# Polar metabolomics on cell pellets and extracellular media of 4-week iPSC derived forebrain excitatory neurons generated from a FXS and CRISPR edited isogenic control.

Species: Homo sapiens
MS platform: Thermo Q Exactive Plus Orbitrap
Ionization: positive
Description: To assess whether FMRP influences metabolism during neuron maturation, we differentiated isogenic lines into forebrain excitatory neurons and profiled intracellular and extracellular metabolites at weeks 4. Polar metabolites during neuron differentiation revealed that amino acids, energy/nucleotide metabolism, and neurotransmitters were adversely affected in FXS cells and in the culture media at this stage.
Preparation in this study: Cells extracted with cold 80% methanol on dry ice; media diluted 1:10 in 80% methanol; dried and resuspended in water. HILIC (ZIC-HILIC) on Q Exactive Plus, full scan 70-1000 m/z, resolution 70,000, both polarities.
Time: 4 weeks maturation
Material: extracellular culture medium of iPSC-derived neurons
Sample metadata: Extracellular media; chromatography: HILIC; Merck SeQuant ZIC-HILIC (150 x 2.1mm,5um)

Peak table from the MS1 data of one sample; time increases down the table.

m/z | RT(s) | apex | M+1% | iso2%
155.107 | 136 | 1.1e5 | - | -
125.096 | 136 | 1.1e5 | - | -
313.155 | 136 | 1.0e5 | - | -
109.065 | 136 | 9.5e4 | - | -
533.152 | 136 | 9.2e4 | - | -
123.117 | 136 | 8.0e4 | - | -
150.091 | 136 | 7.8e4 | - | -
318.191 | 136 | 7.5e4 | - | -
139.112 | 136 | 7.0e4 | - | -
120.081 | 138 | 6.2e5 | - | -
426.198 | 138 | 5.1e5 | - | -
109.102 | 138 | 3.1e5 | - | -
230.248 | 138 | 2.7e5 | - | -
328.233 | 138 | 2.6e5 | - | -
402.270 | 138 | 1.5e5 | - | -
520.333 | 138 | 1.4e5 | - | -
183.102 | 138 | 1.3e5 | - | -
311.206 | 138 | 1.2e5 | - | -
272.258 | 138 | 1.1e5 | - | -
352.233 | 138 | 9.1e4 | - | -
442.112 | 139 | 3.7e5 | - | -
209.138 | 139 | 3.6e5 | - | -
358.243 | 139 | 3.1e5 | - | -
983.242 | 139 | 3.0e5 | 45 | -
514.108 | 139 | 2.0e5 | - | -
228.196 | 139 | 1.7e5 | - | -
476.306 | 139 | 1.7e5 | - | -
198.185 | 139 | 1.3e5 | - | -
287.139 | 139 | 1.1e5 | - | -
703.213 | 139 | 1.0e5 | - | -
432.280 | 141 | 2.9e5 | - | -
119.086 | 141 | 1.3e5 | - | -
289.249 | 141 | 1.2e5 | - | -
240.232 | 141 | 1.1e5 | - | -
163.112 | 141 | 1.1e5 | - | -
208.170 | 141 | 9.4e4 | - | -
218.175 | 141 | 7.4e4 | - | -
331.130 | 142 | 7.1e5 | - | -
417.154 | 142 | 6.1e5 | 23 | -
343.295 | 142 | 5.8e5 | 20 | -
462.212 | 142 | 4.6e5 | 40 | -
165.031 | 142 | 4.2e5 | - | -
202.144 | 142 | 4.1e5 | - | -
388.254 | 142 | 3.5e5 | - | -
193.144 | 142 | 2.6e5 | - | -
314.217 | 142 | 2.6e5 | - | -
358.186 | 142 | 2.3e5 | - | -
279.170 | 142 | 2.2e5 | - | -
297.191 | 142 | 1.8e5 | - | -
182.058 | 142 | 1.5e5 | - | -
206.058 | 142 | 1.4e5 | - | -
122.097 | 142 | 1.0e5 | - | -
713.234 | 142 | 9.7e4 | - | -
154.123 | 142 | 7.7e4 | - | -
72.045 | 142 | 7.0e4 | - | -
434.181 | 143 | 3.7e5 | - | -
869.238 | 143 | 3.3e5 | 34 | -
239.106 | 143 | 3.1e5 | - | -
816.248 | 143 | 2.9e5 | - | -
347.104 | 143 | 2.3e5 | - | -
171.186 | 143 | 2.3e5 | - | -
354.205 | 143 | 2.1e5 | - | -
240.123 | 143 | 2.1e5 | - | -
441.127 | 143 | 2.0e5 | - | -
891.220 | 143 | 2.0e5 | - | -
646.286 | 143 | 1.6e5 | - | -
187.144 | 143 | 1.2e5 | - | -
327.202 | 143 | 9.9e4 | - | -
220.133 | 143 | 9.8e4 | - | -
83.050 | 143 | 6.3e4 | - | -
621.210 | 145 | 7.2e5 | 30 | -
344.228 | 145 | 5.2e5 | - | -
245.186 | 145 | 3.8e5 | - | -
212.165 | 145 | 2.9e5 | - | -
165.112 | 145 | 1.5e5 | - | -
253.165 | 145 | 1.2e5 | - | -
313.176 | 145 | 1.2e5 | - | -
230.175 | 145 | 1.1e5 | - | -
559.254 | 145 | 7.6e4 | - | -
167.107 | 145 | 7.3e4 | - | -
152.107 | 145 | 6.3e4 | - | -
460.159 | 146 | 6.2e5 | 17 | -
300.202 | 146 | 5.4e5 | - | -
283.175 | 146 | 4.6e5 | - | -
221.170 | 146 | 4.0e5 | 22 | -
460.218 | 146 | 3.6e5 | - | -
265.155 | 146 | 2.7e5 | - | -
188.071 | 146 | 2.5e5 | - | -
320.197 | 146 | 2.1e5 | - | -
126.092 | 146 | 1.6e5 | - | -
274.165 | 146 | 1.5e5 | - | -
166.050 | 146 | 1.4e5 | - | -
128.954 | 146 | 1.4e5 | - | -
265.129 | 146 | 1.2e5 | - | -
169.134 | 146 | 1.2e5 | - | -
550.629 | 146 | 9.3e4 | - | -
111.117 | 146 | 8.9e4 | - | -
549.234 | 146 | 8.2e4 | - | -
83.086 | 146 | 7.3e4 | - | -
153.077 | 146 | 6.8e4 | - | -
181.108 | 146 | 5.0e4 | - | -
239.139 | 148 | 7.1e5 | 17 | -
231.170 | 148 | 6.1e5 | - | -
377.086 | 148 | 3.6e5 | - | -
256.175 | 148 | 3.1e5 | - | -
194.081 | 148 | 2.7e5 | - | -
340.259 | 148 | 2.5e5 | - | -
155.070 | 148 | 2.5e5 | - | -
453.344 | 148 | 2.4e5 | - | -
738.224 | 148 | 2.4e5 | - | -
193.134 | 148 | 1.6e5 | - | -
251.131 | 148 | 1.6e5 | - | -
384.188 | 148 | 1.4e5 | - | -
85.029 | 148 | 1.3e5 | - | -
156.102 | 148 | 1.3e5 | - | -
297.102 | 148 | 1.3e5 | - | -
216.159 | 148 | 1.2e5 | - | -
887.247 | 148 | 1.2e5 | - | -
260.072 | 148 | 9.1e4 | - | -
228.123 | 148 | 9.0e4 | - | -
177.113 | 148 | 8.1e4 | - | -
138.043 | 148 | 8.1e4 | - | -
211.108 | 148 | 6.2e4 | - | -
135.117 | 148 | 5.7e4 | - | -
402.212 | 149 | 5.4e5 | - | -
234.077 | 149 | 5.1e5 | - | -
282.114 | 149 | 4.0e5 | 27 | -
130.086 | 149 | 3.1e5 | - | -
484.165 | 149 | 2.5e5 | - | -
194.085 | 149 | 2.4e5 | - | -
244.098 | 149 | 2.2e5 | - | -
566.131 | 149 | 2.1e5 | - | -
198.149 | 149 | 2.0e5 | - | -
158.118 | 149 | 2.0e5 | - | -
288.217 | 149 | 1.5e5 | - | -
201.160 | 149 | 1.4e5 | - | -
216.123 | 149 | 1.4e5 | - | -
278.248 | 149 | 1.3e5 | - | -
330.191 | 149 | 1.2e5 | - | -
133.086 | 149 | 1.1e5 | - | -
283.165 | 149 | 1.0e5 | - | -
185.081 | 149 | 1.0e5 | - | -
89.060 | 149 | 1.0e5 | - | -
140.107 | 149 | 1.0e5 | - | -
184.133 | 149 | 9.6e4 | - | -
146.154 | 149 | 9.5e4 | - | -
266.139 | 149 | 8.5e4 | - | -
178.072 | 149 | 8.1e4 | - | -
135.081 | 149 | 7.5e4 | - | -
180.102 | 149 | 7.5e4 | - | -
176.107 | 149 | 7.2e4 | - | -
124.040 | 149 | 5.8e4 | - | -
164.093 | 149 | 5.1e4 | - | -
227.175 | 151 | 2.9e5 | - | -
237.196 | 151 | 2.5e5 | - | -
145.097 | 151 | 1.9e5 | - | -
265.112 | 151 | 1.6e5 | - | -
142.086 | 151 | 1.6e5 | - | -
244.059 | 151 | 1.2e5 | - | -
110.060 | 151 | 1.1e5 | - | -
155.081 | 151 | 1.1e5 | - | -
140.038 | 151 | 8.9e4 | - | -
284.961 | 151 | 7.1e4 | - | -
182.118 | 151 | 6.4e4 | - | -
140.071 | 151 | 6.1e4 | - | -
285.133 | 151 | 5.5e4 | - | -
100.024 | 152 | 3.5e5 | - | -
70.066 | 152 | 3.0e5 | - | -
168.113 | 152 | 9.5e4 | - | -
165.102 | 152 | 7.8e4 | - | -
126.103 | 152 | 7.5e4 | - | -
138.103 | 152 | 7.4e4 | - | -
708.511 | 152 | 7.3e4 | - | -
212.149 | 152 | 6.3e4 | - | -
296.135 | 153 | 2.1e5 | - | -
118.123 | 153 | 1.4e5 | - | -
139.087 | 153 | 1.3e5 | - | -
365.207 | 153 | 1.3e5 | - | -
281.106 | 153 | 1.3e5 | - | -
192.077 | 153 | 1.1e5 | - | -
136.056 | 153 | 8.5e4 | - | -
185.129 | 153 | 7.0e4 | - | -
229.118 | 153 | 6.5e4 | - | -
159.157 | 153 | 6.3e4 | - | -
85.040 | 153 | 4.4e4 | - | -
194.085 | 155 | 2.7e5 | - | -
212.091 | 155 | 1.5e5 | - | -
438.057 | 155 | 1.2e5 | - | -
252.123 | 155 | 6.7e4 | - | -
269.099 | 155 | 6.3e4 | - | -
144.048 | 156 | 3.6e5 | - | -
155.118 | 156 | 1.7e5 | - | -
228.085 | 156 | 1.4e5 | - | -
400.362 | 156 | 1.4e5 | - | -
141.066 | 156 | 1.3e5 | - | -
823.182 | 156 | 1.0e5 | - | -
173.071 | 156 | 1.0e5 | - | -
136.076 | 156 | 9.5e4 | - | -
117.066 | 156 | 8.4e4 | - | -
103.087 | 156 | 5.9e4 | - | -
146.118 | 156 | 5.6e4 | - | -
198.053 | 158 | 1.8e5 | - | -
100.040 | 158 | 8.1e4 | - | -
120.066 | 158 | 8.0e4 | - | -
226.084 | 158 | 7.8e4 | - | -
131.082 | 158 | 7.6e4 | - | -
222.110 | 158 | 7.3e4 | - | -
328.296 | 158 | 6.8e4 | - | -
187.108 | 158 | 6.7e4 | - | -
400.137 | 159 | 4.3e5 | - | -
188.128 | 159 | 2.7e5 | - | -
222.053 | 159 | 1.6e5 | - | -
211.181 | 159 | 1.4e5 | - | -
173.129 | 159 | 1.4e5 | - | -
157.097 | 159 | 1.4e5 | - | -
114.094 | 159 | 8.5e4 | - | -
134.118 | 159 | 8.2e4 | - | -
88.799 | 159 | 8.0e4 | - | -
100.275 | 159 | 6.8e4 | - | -
101.035 | 159 | 6.7e4 | - | -
181.026 | 161 | 5.1e5 | - | -
403.110 | 161 | 4.3e5 | - | -
330.060 | 161 | 3.7e5 | - | -
478.079 | 161 | 2.9e5 | - | -
400.144 | 161 | 2.2e5 | - | -
272.186 | 161 | 1.2e5 | - | -
214.099 | 161 | 9.2e4 | - | -
206.083 | 161 | 9.2e4 | - | -
153.102 | 161 | 7.9e4 | - | -
156.150 | 161 | 5.6e4 | - | -
228.145 | 161 | 5.4e4 | - | -
178.119 | 161 | 5.1e4 | - | -
242.284 | 162 | 2.1e5 | - | -
142.123 | 162 | 1.5e5 | - | -
136.056 | 162 | 1.4e5 | - | -
137.071 | 162 | 1.1e5 | - | -
463.109 | 162 | 1.0e5 | - | -
192.123 | 162 | 8.0e4 | - | -
399.836 | 162 | 7.3e4 | - | -
116.107 | 163 | 1.9e5 | - | -
117.074 | 163 | 1.5e5 | - | -
145.134 | 163 | 1.4e5 | - | -
249.134 | 163 | 9.3e4 | - | -
178.072 | 163 | 9.2e4 | - | -
150.077 | 163 | 8.0e4 | - | -
207.112 | 163 | 7.6e4 | - | -
198.124 | 163 | 6.9e4 | - | -
182.093 | 163 | 6.5e4 | - | -
115.123 | 165 | 4.2e5 | - | -
822.181 | 165 | 3.2e5 | - | -
137.059 | 165 | 2.1e5 | - | -
213.160 | 165 | 9.4e4 | - | -
84.536 | 165 | 8.5e4 | - | -
423.088 | 166 | 3.5e5 | - | -
202.108 | 166 | 3.2e5 | - | -
338.125 | 166 | 3.1e5 | - | -
364.142 | 166 | 2.3e5 | - | -
206.115 | 166 | 1.9e5 | - | -
200.184 | 166 | 1.8e5 | - | -
400.176 | 166 | 1.2e5 | - | -
100.076 | 168 | 4.6e5 | - | -
360.128 | 168 | 3.0e5 | - | -
338.119 | 168 | 1.1e5 | - | -
213.094 | 168 | 8.1e4 | - | -
128.144 | 168 | 7.6e4 | - | -
198.128 | 168 | 7.1e4 | - | -
178.098 | 168 | 6.3e4 | - | -
206.008 | 168 | 5.2e4 | - | -
74.061 | 169 | 6.6e5 | - | -
151.096 | 169 | 5.1e5 | - | -
138.091 | 169 | 2.2e5 | - | -
823.182 | 169 | 1.1e5 | - | -
268.177 | 169 | 9.3e4 | - | -
104.037 | 169 | 7.0e4 | - | -
442.120 | 171 | 3.4e5 | - | -
208.110 | 171 | 2.3e5 | - | -
150.055 | 171 | 1.5e5 | - | -
108.081 | 171 | 1.1e5 | - | -
169.097 | 171 | 1.0e5 | - | -
135.053 | 171 | 7.3e4 | - | -
181.097 | 171 | 5.4e4 | - | -
169.134 | 172 | 7.7e4 | - | -
128.954 | 172 | 7.3e4 | - | -
309.227 | 172 | 6.8e4 | - | -
168.123 | 173 | 1.4e5 | - | -
185.092 | 173 | 9.7e4 | - | -
71.048 | 173 | 9.0e4 | - | -
859.132 | 173 | 8.5e4 | - | -
290.123 | 173 | 7.4e4 | - | -
224.105 | 175 | 6.1e5 | - | -
283.122 | 175 | 4.0e5 | 18 | -
175.087 | 175 | 3.6e5 | - | -
107.061 | 175 | 2.4e5 | - | -
241.155 | 175 | 1.9e5 | - | -
224.149 | 175 | 1.2e5 | - | -
73.311 | 175 | 1.1e5 | - | -
109.051 | 175 | 9.2e4 | - | -
171.145 | 175 | 9.1e4 | - | -
341.154 | 175 | 8.9e4 | - | -
234.185 | 175 | 7.8e4 | - | -
260.185 | 175 | 7.2e4 | - | -
147.055 | 175 | 5.8e4 | - | -
125.108 | 176 | 2.2e5 | - | -
224.132 | 176 | 1.8e5 | - | -
71.049 | 176 | 1.6e5 | - | -
388.341 | 176 | 1.2e5 | - | -
224.222 | 176 | 1.1e5 | - | -
161.071 | 176 | 1.0e5 | - | -
171.153 | 176 | 8.3e4 | - | -
453.344 | 176 | 8.2e4 | - | -
185.128 | 176 | 7.9e4 | - | -
400.028 | 176 | 7.7e4 | - | -
286.958 | 176 | 6.7e4 | - | -
132.045 | 176 | 6.0e4 | - | -
286.238 | 176 | 4.9e4 | - | -
445.223 | 178 | 1.9e5 | - | -
155.070 | 178 | 1.9e5 | - | -
228.232 | 178 | 1.8e5 | - | -
127.050 | 178 | 1.1e5 | - | -
155.107 | 178 | 8.8e4 | - | -
130.065 | 178 | 7.2e4 | - | -
210.197 | 179 | 2.3e5 | - | -
400.167 | 179 | 1.3e5 | - | -
391.284 | 179 | 1.2e5 | - | -
71.049 | 179 | 1.2e5 | - | -
401.132 | 179 | 1.2e5 | - | -
250.107 | 179 | 9.1e4 | - | -
186.117 | 179 | 8.7e4 | - | -
113.060 | 179 | 8.2e4 | - | -
200.237 | 179 | 6.9e4 | - | -
108.056 | 179 | 6.9e4 | - | -
102.128 | 181 | 7.2e5 | - | -
172.133 | 181 | 2.5e5 | - | -
153.102 | 181 | 1.2e5 | - | -
141.102 | 181 | 1.1e5 | - | -
198.128 | 181 | 8.7e4 | - | -
72.045 | 181 | 8.6e4 | - | -
269.099 | 181 | 7.7e4 | - | -
181.108 | 182 | 2.5e5 | - | -
823.182 | 182 | 1.2e5 | - | -
228.196 | 182 | 1.1e5 | - | -
152.107 | 182 | 7.3e4 | - | -
135.117 | 182 | 6.8e4 | - | -
187.116 | 183 | 3.1e5 | - | -
89.071 | 183 | 1.3e5 | - | -
199.108 | 183 | 1.3e5 | - | -
84.064 | 183 | 8.3e4 | - | -
158.173 | 183 | 7.9e4 | - | -
357.069 | 183 | 7.6e4 | - | -
179.112 | 183 | 6.7e4 | - | -
115.123 | 185 | 6.0e5 | - | -
174.055 | 185 | 2.1e5 | - | -
144.138 | 185 | 1.2e5 | - | -
201.160 | 185 | 6.4e4 | - | -
85.040 | 185 | 5.0e4 | - | -
146.060 | 186 | 1.8e5 | - | -
400.357 | 186 | 8.0e4 | - | -
398.232 | 186 | 7.5e4 | - | -
186.108 | 186 | 7.3e4 | - | -
131.082 | 186 | 7.3e4 | - | -
117.091 | 186 | 6.8e4 | - | -
187.144 | 186 | 6.8e4 | - | -
104.037 | 186 | 6.1e4 | - | -
178.109 | 188 | 5.7e5 | - | -
131.086 | 188 | 1.8e5 | - | -
168.069 | 188 | 1.6e5 | - | -
123.050 | 188 | 1.2e5 | - | -
160.097 | 188 | 8.3e4 | - | -
181.097 | 188 | 6.1e4 | - | -
80.050 | 189 | 2.8e5 | - | -
124.052 | 189 | 2.4e5 | - | -
268.118 | 189 | 2.2e5 | - | -
190.050 | 189 | 1.7e5 | - | -
172.170 | 189 | 1.1e5 | - | -
132.056 | 189 | 1.0e5 | - | -
136.056 | 189 | 8.3e4 | - | -
376.306 | 189 | 6.5e4 | - | -
168.102 | 189 | 5.9e4 | - | -
157.170 | 191 | 6.2e5 | - | -
234.134 | 191 | 1.9e5 | - | -
96.045 | 191 | 1.8e5 | - | -
120.048 | 191 | 1.8e5 | - | -
218.175 | 191 | 1.6e5 | - | -
119.061 | 191 | 1.6e5 | - | -
216.123 | 191 | 1.3e5 | - | -
776.139 | 191 | 1.3e5 | - | -
222.099 | 191 | 1.3e5 | - | -
490.159 | 191 | 1.2e5 | - | -
754.157 | 191 | 8.6e4 | - | -
168.077 | 191 | 7.8e4 | - | -
128.144 | 191 | 7.6e4 | - | -
103.131 | 191 | 6.8e4 | - | -
165.102 | 191 | 6.3e4 | - | -
228.123 | 191 | 6.2e4 | - | -
158.097 | 192 | 3.4e5 | - | -
237.134 | 192 | 1.9e5 | - | -
105.045 | 192 | 1.9e5 | - | -
235.119 | 192 | 1.7e5 | - | -
168.138 | 192 | 1.5e5 | - | -
340.259 | 192 | 9.5e4 | - | -
